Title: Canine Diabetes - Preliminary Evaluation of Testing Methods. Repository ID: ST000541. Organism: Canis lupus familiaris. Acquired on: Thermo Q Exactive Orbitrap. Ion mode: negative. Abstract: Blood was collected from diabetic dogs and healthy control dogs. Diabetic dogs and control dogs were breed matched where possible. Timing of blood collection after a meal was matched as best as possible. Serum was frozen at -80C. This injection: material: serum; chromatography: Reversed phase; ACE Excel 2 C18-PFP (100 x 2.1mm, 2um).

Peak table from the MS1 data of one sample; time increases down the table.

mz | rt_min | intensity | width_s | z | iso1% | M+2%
188.093 | 7.44 | 7.5e4 | 5 | - | - | -
148.052 | 7.44 | 7.7e4 | 70 | - | - | -
200.093 | 7.44 | 6.9e4 | 7 | - | - | -
98.024 | 7.45 | 1.6e5 | 2 | - | - | -
327.001 | 7.45 | 1.4e5 | 5 | - | - | -
115.076 | 7.45 | 1.0e5 | 5 | - | - | -
122.036 | 7.45 | 2.0e5 | 81 | - | - | -
110.036 | 7.45 | 7.6e4 | 114 | - | - | -
224.104 | 7.45 | 7.5e4 | 4 | - | - | -
229.155 | 7.45 | 8.1e4 | 2 | - | - | -
221.012 | 7.45 | 7.1e4 | 2 | - | - | -
145.051 | 7.46 | 2.3e5 | 3 | - | - | -
151.040 | 7.46 | 1.8e5 | 3 | - | - | -
221.093 | 7.46 | 1.3e5 | 2 | - | - | -
333.095 | 7.46 | 8.2e4 | 2 | - | - | -
204.030 | 7.46 | 1.2e5 | 2 | - | - | -
135.045 | 7.46 | 7.0e4 | 2 | - | - | -
239.009 | 7.47 | 1.7e5 | 2 | - | - | -
311.008 | 7.47 | 1.4e5 | 2 | 1 | 16 | -
317.025 | 7.47 | 8.7e4 | 2 | - | - | -
230.103 | 7.47 | 1.2e5 | 2 | 1 | 13 | -
247.028 | 7.47 | 9.7e4 | 2 | - | - | -
368.098 | 7.47 | 9.5e4 | 3 | - | - | -
202.108 | 7.48 | 9.8e4 | 2 | - | - | -
146.939 | 7.49 | 2.9e5 | 79 | - | - | -
92.025 | 7.49 | 1.7e5 | 19 | - | - | -
279.098 | 7.50 | 1.9e5 | 2 | 1 | 16 | -
144.046 | 7.50 | 1.2e5 | 2 | - | - | -
232.914 | 7.51 | 8.8e4 | 9 | - | - | -
155.035 | 7.51 | 7.7e4 | 2 | - | - | -
170.944 | 7.51 | 7.0e4 | 9 | - | - | -
227.104 | 7.52 | 4.1e5 | 2 | 1 | 10 | -
136.052 | 7.52 | 1.2e5 | 90 | - | - | -
92.928 | 7.52 | 7.4e4 | 10 | - | - | -
216.066 | 7.52 | 4.7e5 | 2 | 1 | 13 | -
172.077 | 7.52 | 2.8e5 | 2 | 1 | 15 | -
262.072 | 7.52 | 2.4e5 | 2 | 1 | 13 | -
98.024 | 7.52 | 1.6e5 | 34 | - | - | -
284.054 | 7.52 | 9.8e4 | 2 | - | - | -
411.127 | 7.52 | 9.7e4 | 2 | 1 | 16 | -
